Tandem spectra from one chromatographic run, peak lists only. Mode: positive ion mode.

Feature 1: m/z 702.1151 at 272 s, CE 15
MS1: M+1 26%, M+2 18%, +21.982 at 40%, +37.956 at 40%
176.0275|4%
178.0737|4%
344.0217|8%
363.0644|4%
397.0454|6%
397.0549|5%
429.0165|28%
429.0264|32%
430.0260|7%
431.0185|10%
514.6767|4%
516.0511|7%
573.0714|13%
573.0804|6%
579.2574|4%
604.1468|5%
694.0937|4%
702.1174|100%

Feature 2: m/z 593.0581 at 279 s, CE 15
125.0720|68%
129.1022|73%
169.1345|80%
202.0470|51%
227.0648|51%
371.1605|47%
413.2770|49%
545.1958|46%
552.2791|54%
560.2620|49%
568.0267|100%
568.2794|55%
568.5347|88%
568.5481|60%
568.7880|62%
576.2515|45%
586.2849|91%
586.7709|52%

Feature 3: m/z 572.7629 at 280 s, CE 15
124.1124|83%
125.0724|65%
129.1026|85%
156.1117|50%
218.1517|59%
240.1301|49%
264.0956|50%
272.1892|48%
378.9680|54%
419.1933|57%
446.2414|58%
484.9708|73%
485.7851|51%
506.5783|70%
527.2579|60%
531.2404|100%
559.7097|51%
563.9932|58%

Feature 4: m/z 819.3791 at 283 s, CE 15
716.3407|6%
749.3413|7%
774.6996|7%
785.0294|13%
794.6933|12%
794.7109|8%
795.3718|6%
804.7086|13%
805.0424|15%
805.3790|9%
809.3802|10%
809.7065|9%
810.7257|8%
813.3805|11%
813.7103|8%
813.7276|7%
819.3735|100%
819.3881|86%

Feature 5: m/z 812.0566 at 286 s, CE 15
731.0004|38%
754.7164|39%
762.3585|25%
767.0189|26%
773.3428|31%
774.0206|35%
774.0407|40%
774.3826|34%
779.3619|45%
780.6855|26%
792.2366|26%
796.7002|26%
801.6976|27%
806.0519|30%
806.3806|100%
806.7102|75%
806.7289|24%
807.0541|35%

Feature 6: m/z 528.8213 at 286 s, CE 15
110.0725|57%
111.0928|40%
115.0898|42%
129.1041|82%
136.0580|51%
155.0798|63%
226.1174|40%
274.1114|50%
356.2584|49%
363.6518|55%
422.7326|43%
435.4716|47%
437.3442|58%
454.1671|63%
495.1252|42%
516.2752|57%
520.2135|75%
521.5029|100%

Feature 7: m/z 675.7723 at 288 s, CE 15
147.0920|31%
234.9977|66%
467.7106|17%
468.2131|13%
507.7025|8%
538.1992|39%
538.6970|24%
573.7153|100%
574.2172|62%
574.2351|8%
574.7126|13%
574.7239|12%
611.2344|11%
646.7570|28%
647.2593|32%
647.7511|8%
663.2889|10%
675.7775|7%

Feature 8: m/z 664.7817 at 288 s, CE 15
147.0920|100%
148.0952|13%
293.0984|10%
359.0987|20%
437.1435|11%
437.1526|14%
438.1522|7%
456.7213|12%
566.1947|8%
567.1877|5%
606.2739|6%
635.7685|31%
636.2704|25%
636.7795|7%
664.7827|5%

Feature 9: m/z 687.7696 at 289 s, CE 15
147.0921|6%
234.9978|14%
352.2484|8%
385.0508|32%
386.0548|7%
460.1377|7%
508.7247|68%
509.2298|40%
585.2089|6%
585.2242|6%
585.7095|8%
614.7263|100%
615.2302|53%
615.7283|9%
657.7536|9%
658.2505|13%
681.6630|7%
687.7714|50%

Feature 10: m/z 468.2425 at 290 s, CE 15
127.0865|100%
155.0831|40%
181.0964|26%
183.1475|19%
213.0851|23%
238.1153|33%
303.1403|20%
314.1691|20%
323.8134|23%
325.1856|27%
335.1631|21%
335.1712|51%
345.2174|21%
353.1760|44%
418.2534|23%
450.2310|25%
468.2370|36%
468.2480|55%

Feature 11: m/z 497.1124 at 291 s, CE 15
110.0717|10%
119.0344|9%
129.1020|9%
130.0496|6%
130.1057|6%
131.0456|6%
136.0623|100%
177.0343|7%
261.1248|15%
348.0705|13%
401.2238|8%
437.1530|15%
439.1451|6%
441.2236|5%
443.7258|6%
446.7011|7%
467.1085|6%
484.2508|7%

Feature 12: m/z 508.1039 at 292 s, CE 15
129.1048|14%
136.0615|100%
137.0634|7%
200.9316|11%
234.1211|9%
241.0686|10%
265.1078|11%
278.2413|10%
285.0681|9%
293.0957|10%
381.1552|8%
398.2788|8%
402.1106|8%
437.1481|13%
438.1535|7%
448.2034|7%
459.1330|23%
468.1860|8%

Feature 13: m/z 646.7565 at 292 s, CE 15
234.9996|83%
431.1625|57%
461.2590|49%
478.9980|56%
499.2566|71%
527.2585|52%
573.7192|64%
580.2999|55%
587.8975|89%
605.3358|50%
610.5693|60%
614.7051|65%
619.8207|52%
628.6845|53%
632.8209|69%
634.2721|71%
635.2999|51%
644.1270|100%

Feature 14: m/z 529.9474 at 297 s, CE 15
129.1013|37%
136.0613|59%
167.0489|39%
177.0237|34%
204.0600|35%
237.1032|30%
244.1615|31%
278.1543|28%
280.7640|33%
325.6861|37%
355.1149|35%
375.6966|100%
426.2276|63%
470.1959|31%
474.9124|34%
498.7378|48%
517.7853|36%
523.4203|35%

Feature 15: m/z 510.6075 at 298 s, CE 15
120.0787|40%
130.1056|58%
136.0609|57%
136.0738|43%
162.1268|38%
195.1192|51%
203.0910|40%
216.0212|40%
222.1279|43%
263.0652|40%
296.1883|44%
338.7831|70%
344.1419|48%
413.1357|46%
464.8961|77%
483.4461|45%
498.2432|46%
499.2846|100%

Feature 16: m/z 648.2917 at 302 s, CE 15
192.0426|24%
231.0419|17%
264.0608|25%
264.0698|16%
335.9733|17%
341.0873|34%
407.2132|22%
487.2233|26%
519.1059|15%
579.8763|17%
604.2043|19%
604.2607|17%
604.2731|41%
619.2531|17%
639.3029|34%
639.8148|28%
643.3176|15%
648.2861|100%

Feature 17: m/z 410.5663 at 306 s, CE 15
112.0851|61%
120.0804|100%
129.1049|70%
139.0897|47%
155.0827|49%
168.0654|58%
173.0885|42%
208.0837|51%
212.1061|40%
216.8346|42%
222.1252|72%
235.1073|40%
235.1180|39%
240.1305|87%
241.1297|61%
286.1300|57%
329.1300|53%
369.7156|47%

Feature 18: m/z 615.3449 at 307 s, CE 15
110.0730|59%
157.0959|41%
183.1483|30%
290.0918|47%
489.1673|28%
514.7819|38%
533.9913|37%
573.7930|31%
576.3149|37%
583.7365|28%
583.7670|49%
583.9042|32%
595.9332|42%
598.6034|28%
602.3046|35%
603.3020|30%
603.7130|31%
615.3381|100%

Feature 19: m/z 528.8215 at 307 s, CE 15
113.0743|62%
116.0711|76%
206.0685|51%
213.0876|57%
265.0691|62%
272.1685|49%
306.8001|73%
327.0874|100%
346.0099|60%
367.1683|93%
412.2432|60%
437.7229|54%
457.1726|76%
475.5826|87%
491.5688|58%
504.7184|82%
519.7703|52%
521.0834|65%

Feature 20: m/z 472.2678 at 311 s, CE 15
110.0720|64%
115.0860|53%
129.1027|54%
136.0772|55%
155.0799|58%
157.0824|60%
178.0734|59%
189.0990|61%
224.9144|56%
241.0264|54%
306.1381|60%
339.2145|69%
344.1924|55%
350.7753|66%
376.1771|52%
429.2177|100%
465.2213|76%
468.2282|65%

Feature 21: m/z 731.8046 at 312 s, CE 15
410.6783|10%
419.3841|10%
628.9625|12%
674.7866|21%
687.7974|11%
694.2753|16%
697.3368|13%
699.3693|14%
707.9587|13%
719.3597|17%
723.2784|35%
723.2952|58%
723.7903|57%
724.2982|21%
724.7863|30%
726.6404|14%
730.2296|13%
731.8080|100%

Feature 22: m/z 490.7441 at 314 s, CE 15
110.0713|48%
129.1018|81%
130.0505|51%
141.0241|46%
141.0688|49%
141.1035|72%
155.1192|58%
195.1164|50%
226.1581|49%
300.1387|45%
363.0750|100%
363.0827|65%
389.2390|45%
394.1659|92%
402.2304|71%
444.2180|56%
457.2429|46%
482.7492|89%

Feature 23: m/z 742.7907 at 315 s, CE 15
610.6533|5%
656.2549|5%
664.7621|5%
668.2496|4%
676.7671|5%
677.2557|6%
677.7716|6%
685.2849|9%
685.7689|9%
685.7901|4%
686.2874|8%
689.7789|6%
725.7717|18%
733.7827|7%
733.8079|6%
734.2802|8%
734.7796|10%
742.7914|100%

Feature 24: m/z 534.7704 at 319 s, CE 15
129.1019|85%
136.0642|55%
137.0686|58%
160.0818|49%
171.0049|55%
197.0945|79%
226.1156|100%
231.0437|52%
268.1637|52%
345.1258|49%
347.7290|58%
398.8948|58%
398.9822|50%
405.0901|58%
417.1021|56%
493.1382|61%
503.5160|83%
529.7048|51%

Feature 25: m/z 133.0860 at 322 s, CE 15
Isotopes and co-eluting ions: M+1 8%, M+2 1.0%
105.0373|100%
118.0534|75%
130.0563|67%

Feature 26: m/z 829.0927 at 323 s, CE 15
129.1025|21%
130.1078|14%
181.1367|14%
240.1362|18%
243.9377|12%
571.3213|12%
572.3017|14%
636.3328|12%
645.9619|14%
661.3164|15%
713.3604|18%
799.0721|12%
806.3418|14%
823.7404|15%
823.7615|27%
824.0813|11%
829.0807|89%
829.0978|100%

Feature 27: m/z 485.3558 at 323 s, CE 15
129.1024|81%
139.0342|100%
174.0596|36%
192.1150|37%
197.0967|32%
198.1041|43%
199.1069|64%
230.1007|40%
341.1333|92%
390.1679|39%
390.9655|32%
391.2320|38%
435.4795|45%
441.3178|33%
458.2538|52%
464.2514|34%
470.7243|33%
485.3608|53%

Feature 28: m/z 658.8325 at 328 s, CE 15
129.1020|91%
157.1315|50%
185.0915|40%
197.1662|34%
240.1351|34%
241.1207|49%
515.8788|37%
563.2142|46%
564.2090|59%
581.2128|56%
602.2498|35%
603.7853|37%
620.9728|41%
632.2703|51%
651.2880|37%
655.9904|39%
656.9024|42%
658.8375|100%

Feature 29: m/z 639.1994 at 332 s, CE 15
110.0713|100%
129.1035|100%
167.0939|52%
276.1266|48%
297.1936|47%
314.6821|42%
368.1010|74%
541.2290|96%
543.7327|42%
551.5426|51%
573.2397|69%
603.5621|63%
606.3135|46%
615.1807|55%
626.2505|52%
635.3073|51%
635.5683|44%
639.1964|86%

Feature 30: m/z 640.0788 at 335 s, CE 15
110.0726|67%
129.1026|77%
272.1252|42%
289.9937|55%
298.1481|38%
453.2179|60%
467.1086|36%
495.3107|36%
497.1511|37%
504.9294|41%
509.3189|40%
510.7823|41%
511.2400|39%
548.4908|36%
554.7966|100%
621.9387|41%
627.7730|64%
640.0815|40%

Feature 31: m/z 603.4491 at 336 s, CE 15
110.0724|59%
126.0543|62%
139.0862|73%
227.1022|51%
279.1056|51%
349.9820|63%
463.9806|71%
489.2393|58%
510.1423|60%
510.7909|57%
530.7103|57%
564.9738|83%
572.7665|55%
581.7993|56%
588.0468|56%
589.6531|100%
596.2420|66%
596.4460|97%

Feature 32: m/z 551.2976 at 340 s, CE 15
102.0547|37%
104.0531|40%
129.1034|100%
174.0597|23%
199.1081|16%
275.2094|14%
303.1002|18%
327.7475|14%
350.2249|15%
374.1385|18%
426.1744|12%
495.2307|18%
495.7370|12%
507.7424|13%
520.2534|12%
522.2304|14%
530.2664|15%
551.3049|52%

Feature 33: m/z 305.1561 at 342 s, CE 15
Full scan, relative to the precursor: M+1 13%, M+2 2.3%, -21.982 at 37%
105.0691|1%
117.0582|1%
121.9927|1%
130.0518|1%
145.0795|2%
157.0733|1%
169.1019|1%
169.1329|1%
183.0930|1%
185.0431|1%
187.0981|1%
193.1861|1%
203.1207|1%
209.8700|2%
215.8521|1%
290.1171|1%
299.1788|1%
305.1562|100%

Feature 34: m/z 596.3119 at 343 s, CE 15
110.0725|75%
129.1043|54%
306.1074|68%
385.8251|100%
445.2501|56%
459.2409|94%
472.2195|69%
517.3350|56%
524.2634|70%
536.2934|83%
539.2449|65%
570.2503|62%
572.8036|60%
574.7665|54%
581.4525|54%
581.5955|72%
591.2682|85%
592.9639|84%

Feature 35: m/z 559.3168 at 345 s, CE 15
110.0719|17%
115.0870|20%
129.1030|20%
158.0917|17%
211.1189|23%
276.0583|18%
337.1895|20%
341.1853|21%
341.1952|22%
342.1943|17%
353.1485|18%
430.1635|22%
462.5551|18%
521.7379|23%
522.7490|20%
541.7711|21%
559.3087|97%
559.3242|100%

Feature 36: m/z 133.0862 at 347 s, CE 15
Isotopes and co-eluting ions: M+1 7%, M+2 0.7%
106.0708|76%
107.0500|100%
113.8426|64%
117.8388|88%
118.8930|67%
119.0326|43%
128.8720|67%
128.9558|49%

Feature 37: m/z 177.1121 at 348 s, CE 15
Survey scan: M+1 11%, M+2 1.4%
106.8931|26%
107.0250|37%
107.0364|65%
110.0702|53%
115.9004|26%
118.9203|57%
120.9511|100%
120.9556|45%
131.0621|91%
134.0957|28%
135.0346|97%
136.0267|53%
137.0607|45%
142.0470|31%
146.0460|36%
148.0631|47%
162.0518|48%
164.0539|60%

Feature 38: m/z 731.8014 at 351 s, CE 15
133.0632|4%
136.0613|4%
382.0938|4%
446.8312|4%
623.2678|4%
626.0670|4%
669.3779|5%
674.7928|5%
687.7960|6%
688.2894|5%
695.2719|5%
722.3453|6%
723.2119|5%
723.2878|32%
723.7850|16%
723.7978|18%
724.2841|12%
731.8051|100%

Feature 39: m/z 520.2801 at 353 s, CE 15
125.0690|85%
129.1022|76%
136.0631|65%
141.0634|54%
217.0839|43%
256.9703|53%
306.1706|44%
323.1343|60%
327.8441|52%
334.1476|66%
337.1770|43%
390.1817|42%
397.7513|45%
401.9900|47%
454.2124|54%
478.7482|45%
484.2034|56%
511.2650|100%

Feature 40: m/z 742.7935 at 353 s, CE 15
136.0625|74%
322.6923|48%
491.2608|47%
572.2491|54%
606.2742|47%
606.3049|45%
620.9772|52%
644.8178|45%
686.3458|47%
689.7425|58%
697.7422|47%
700.1366|51%
707.7820|56%
715.0422|52%
715.2695|46%
728.3353|50%
734.8924|48%
742.8010|100%

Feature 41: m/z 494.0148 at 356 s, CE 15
129.1011|65%
136.0584|51%
136.0625|100%
136.0733|49%
199.1080|65%
246.1847|78%
295.0999|49%
348.0614|48%
375.2027|74%
379.6659|52%
388.1767|46%
391.8186|46%
392.1724|47%
394.2078|69%
453.1922|51%
469.7494|70%
478.4868|52%
484.3635|48%

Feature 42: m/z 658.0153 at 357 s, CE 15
130.0863|52%
416.6881|51%
521.2931|81%
528.2051|58%
566.3202|68%
570.2437|51%
580.3087|56%
582.2350|51%
586.0027|100%
599.3030|71%
613.6003|58%
628.7416|64%
635.7585|69%
637.2767|66%
646.8769|54%
650.1741|57%
650.3241|68%
653.0936|51%

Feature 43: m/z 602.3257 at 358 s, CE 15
129.1025|51%
353.3263|33%
461.2108|33%
469.2463|40%
484.7565|33%
485.7902|39%
496.7468|36%
505.9440|40%
512.2566|41%
531.5449|37%
545.3002|38%
552.8054|47%
558.6210|72%
582.7660|61%
583.9055|39%
585.2993|36%
589.9612|36%
602.3294|100%

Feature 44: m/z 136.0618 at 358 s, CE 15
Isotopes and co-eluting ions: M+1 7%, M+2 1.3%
119.0350|100%
136.0610|58%

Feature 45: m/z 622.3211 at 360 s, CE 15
129.0983|26%
129.1029|60%
130.0482|17%
130.1056|23%
195.0767|16%
195.1124|26%
212.0992|27%
227.1015|18%
240.1311|27%
463.2045|21%
470.2098|16%
479.2653|16%
513.2465|18%
585.3148|36%
585.8177|17%
600.7496|16%
606.8019|38%
622.3227|100%

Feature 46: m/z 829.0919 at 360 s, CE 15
129.1027|6%
142.9485|4%
461.0762|5%
483.0628|100%
484.0596|10%
484.0718|14%
823.7509|4%
829.0890|35%

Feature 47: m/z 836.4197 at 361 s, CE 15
129.1018|35%
250.0930|28%
376.9721|50%
394.9765|34%
394.9888|33%
395.0478|35%
396.0459|32%
401.9874|81%
461.0774|57%
475.0078|65%
492.0151|61%
493.0166|100%
494.0258|48%
589.9793|28%
660.1593|30%
686.0054|31%
747.3548|41%
836.4122|63%

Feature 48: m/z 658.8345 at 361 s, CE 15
129.1025|81%
253.1473|28%
411.7463|41%
492.9109|25%
544.7408|33%
559.4395|27%
582.2632|31%
583.8461|72%
617.6050|26%
618.0974|25%
629.3125|40%
642.3248|31%
644.3104|25%
652.1579|35%
653.2871|33%
654.3596|46%
654.8446|41%
658.8352|100%

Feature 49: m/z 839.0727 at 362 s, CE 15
250.0926|23%
299.0203|20%
376.9697|22%
394.9774|30%
394.9878|30%
395.0377|27%
401.9883|22%
403.9909|37%
476.0155|15%
483.0569|15%
492.0284|16%
493.0185|100%
494.0249|41%
572.9804|30%
590.9913|18%
779.4102|17%
804.0421|15%
839.0751|53%

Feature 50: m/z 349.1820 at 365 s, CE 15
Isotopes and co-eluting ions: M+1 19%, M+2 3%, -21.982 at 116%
119.0350|1%
136.0626|10%
137.0638|1%
349.1819|100%

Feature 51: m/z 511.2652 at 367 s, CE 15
110.0706|100%
120.0815|57%
129.1021|85%
141.1004|93%
159.0906|77%
319.1660|46%
343.1296|44%
359.1804|48%
370.6833|80%
390.1842|57%
410.2445|44%
426.4438|44%
435.9012|60%
438.1857|46%
446.7391|83%
450.9967|44%
485.0078|53%
502.7271|45%

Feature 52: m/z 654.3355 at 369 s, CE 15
114.0767|43%
129.1030|85%
136.0760|88%
364.1969|40%
499.2372|50%
510.2953|43%
517.1741|58%
552.6259|42%
563.2487|59%
568.9379|38%
601.9841|49%
606.8181|58%
617.5804|49%
618.7747|41%
625.2617|79%
649.8444|43%
650.9860|59%
654.3434|100%

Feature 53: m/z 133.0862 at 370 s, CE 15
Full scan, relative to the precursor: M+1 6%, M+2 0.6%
105.0693|54%
109.0514|88%
117.0582|100%
119.0362|97%

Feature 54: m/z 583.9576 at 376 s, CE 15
113.0920|77%
129.1016|88%
136.0750|84%
141.1031|100%
258.1513|69%
286.1164|67%
311.2039|69%
315.1063|63%
326.6854|75%
340.8681|87%
421.2174|99%
453.2468|68%
496.1357|81%
509.2409|76%
535.4182|63%
542.9262|63%
548.6263|87%
562.2056|71%

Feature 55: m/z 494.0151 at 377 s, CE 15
110.0729|100%
117.0725|64%
120.0829|71%
129.1006|53%
130.0880|94%
136.0629|61%
141.1037|70%
159.0751|52%
169.0975|53%
178.9655|57%
195.1136|75%
319.0446|58%
328.1913|52%
407.2079|92%
414.2709|73%
421.0825|66%
422.1767|68%
460.9294|73%

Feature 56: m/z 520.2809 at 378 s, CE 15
110.0710|48%
129.1029|100%
130.0508|48%
136.0764|41%
328.1196|68%
328.1637|36%
338.0870|44%
364.2418|39%
402.7010|43%
421.2512|37%
429.6792|48%
440.2331|49%
469.0184|39%
494.8988|56%
496.7948|39%
504.7573|71%
515.5684|41%
520.2750|96%

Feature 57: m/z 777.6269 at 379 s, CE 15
316.1161|97%
349.0875|53%
522.9243|52%
567.2881|100%
648.2703|52%
671.3271|53%
696.1738|51%
699.9580|71%
715.5031|63%
722.9493|52%
744.2826|62%
746.2285|61%
764.2752|96%
764.8148|52%
766.3146|68%
774.3966|61%
775.3602|61%
777.6246|89%

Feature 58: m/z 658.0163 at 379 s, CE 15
129.1017|48%
130.0889|49%
136.0776|47%
214.1062|41%
253.0102|46%
332.1721|59%
337.2255|47%
435.0099|46%
574.2693|63%
600.3021|41%
610.0022|43%
614.9984|52%
620.2706|42%
633.8093|53%
638.7996|44%
648.5810|84%
649.5847|100%
658.0072|86%

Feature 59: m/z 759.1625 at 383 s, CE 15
240.1345|79%
464.9139|71%
546.7248|71%
612.8032|73%
623.3074|71%
655.7496|84%
685.6423|77%
692.7374|88%
704.0194|86%
710.3542|97%
714.8002|83%
723.6862|72%
733.7266|80%
740.7120|71%
743.3187|89%
743.3450|73%
744.5974|72%
752.3490|100%

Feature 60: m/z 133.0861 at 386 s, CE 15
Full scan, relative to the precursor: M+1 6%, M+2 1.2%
100.0914|100%
103.0344|29%
112.0664|18%
115.0920|27%
119.0429|20%

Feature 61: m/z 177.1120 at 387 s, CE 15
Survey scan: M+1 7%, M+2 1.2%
115.0545|38%
118.9218|33%
120.9529|100%
131.0881|21%
133.0604|21%
135.0325|32%
135.9020|48%
136.9312|34%
139.9652|21%
140.9568|21%
147.0977|28%
152.0174|55%
163.0327|39%
163.0629|21%
163.1275|37%
165.1345|23%
175.0579|37%

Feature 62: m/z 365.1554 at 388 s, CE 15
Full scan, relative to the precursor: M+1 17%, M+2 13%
110.0741|5%
176.0669|5%
194.9942|4%
195.0849|3%
206.1429|4%
229.0892|4%
243.9273|4%
252.8293|4%
257.1689|4%
277.1131|4%
280.1477|3%
293.1852|3%
306.1393|4%
306.1581|3%
310.6860|8%
328.1552|4%
341.0679|4%
365.1561|100%

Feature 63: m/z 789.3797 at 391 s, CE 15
156.9540|9%
573.2385|9%
652.1700|9%
715.3448|10%
723.7800|10%
727.3408|42%
745.3574|39%
771.3842|9%
777.3732|9%
779.0321|16%
779.3697|13%
779.7007|15%
779.7240|12%
780.0522|12%
782.4576|9%
784.3494|11%
789.3717|100%
789.3887|72%

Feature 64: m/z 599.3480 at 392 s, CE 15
129.1022|60%
136.0737|69%
141.1031|58%
155.0814|56%
235.1073|60%
237.1315|57%
430.6969|67%
450.7034|54%
485.7749|54%
496.2807|75%
497.7701|100%
504.7930|51%
557.2896|78%
571.3213|50%
579.2192|51%
589.9562|58%
596.5830|52%
599.3502|75%

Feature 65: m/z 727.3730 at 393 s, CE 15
141.1015|45%
169.0966|35%
186.1247|18%
297.1548|36%
308.1695|21%
357.2120|19%
599.6673|18%
630.5564|27%
655.3433|29%
655.3532|80%
655.6716|33%
655.6865|100%
656.0164|88%
656.3627|27%
656.6934|26%
670.8542|18%
673.7224|20%
724.5002|24%

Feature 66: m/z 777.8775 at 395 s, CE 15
155.0822|70%
227.0651|100%
310.1460|84%
316.1125|87%
397.1974|57%
514.2465|64%
538.9175|57%
649.3771|57%
653.7663|61%
691.3711|80%
716.0322|73%
727.8134|78%
750.2756|59%
759.6412|95%
764.3456|63%
765.9908|58%
776.3301|65%
776.3608|85%

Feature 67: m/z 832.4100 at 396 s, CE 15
129.1037|59%
342.0196|55%
370.1804|65%
483.0577|61%
577.6526|66%
674.3059|100%
716.3050|68%
730.8064|62%
731.0599|73%
747.3087|55%
773.9454|87%
779.6786|57%
812.9323|78%
819.4017|63%
823.3983|57%
825.3607|59%
830.8452|56%
832.4016|100%

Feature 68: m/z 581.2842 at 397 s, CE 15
110.0718|46%
129.1028|83%
136.0758|66%
301.0620|43%
367.9923|60%
370.6664|52%
422.1686|41%
426.7732|53%
457.1812|52%
473.2113|48%
474.7922|49%
499.9025|100%
516.9144|42%
527.2542|42%
537.5081|63%
557.2398|43%
562.6846|62%
575.2426|48%

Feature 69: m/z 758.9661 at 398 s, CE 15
143.1175|32%
173.0950|35%
255.1391|37%
316.1118|53%
327.9017|48%
620.9513|40%
654.2350|36%
693.6819|32%
709.6343|37%
720.2760|65%
721.5670|84%
722.2991|42%
724.0942|38%
734.1096|34%
751.3198|39%
752.3135|35%
756.8648|33%
757.3779|100%

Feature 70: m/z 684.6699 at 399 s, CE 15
129.1015|51%
250.1217|56%
586.3289|81%
626.3373|47%
642.7480|36%
644.7654|57%
645.6390|40%
646.0160|100%
646.3494|97%
653.2887|43%
655.2973|73%
664.6567|36%
672.2546|61%
677.2989|38%
679.2906|36%
679.3817|49%
681.3502|41%
683.1445|37%

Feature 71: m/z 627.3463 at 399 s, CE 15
525.8110|21%
526.2960|7%
574.3194|8%
574.8098|9%
575.3124|8%
583.3119|12%
583.3260|15%
583.8126|12%
583.8280|11%
584.3240|9%
596.3307|12%
596.8182|16%
596.8295|8%
605.2997|8%
605.3342|39%
605.8387|37%
619.3387|9%
627.3474|100%

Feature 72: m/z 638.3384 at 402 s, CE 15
136.0805|9%
181.0586|9%
281.0300|9%
532.2542|8%
572.8769|9%
573.8071|8%
585.3058|13%
589.2877|12%
594.3037|62%
594.3149|92%
594.8143|100%
595.2783|14%
595.3153|44%
616.3226|17%
616.3351|15%
617.3229|9%
632.6223|8%
638.3351|20%

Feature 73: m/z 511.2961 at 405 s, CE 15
175.1196|71%
184.1087|47%
195.0764|39%
214.1968|39%
278.1679|39%
296.0874|86%
297.0940|49%
315.2202|49%
333.7179|41%
361.0313|51%
390.1861|45%
395.6974|45%
448.4220|100%
485.0092|38%
488.2517|60%
500.2740|43%
505.5219|40%
511.3018|89%

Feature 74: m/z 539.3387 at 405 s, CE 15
110.0700|55%
110.0970|56%
169.1310|54%
182.0950|97%
195.0341|56%
205.0971|58%
253.0852|59%
269.0192|64%
304.1472|56%
380.1265|59%
403.6624|62%
455.1368|60%
461.7314|64%
477.2607|58%
493.9694|62%
516.7349|58%
529.2663|73%
533.5728|100%

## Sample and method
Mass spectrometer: Waters SYNAPT G2-S
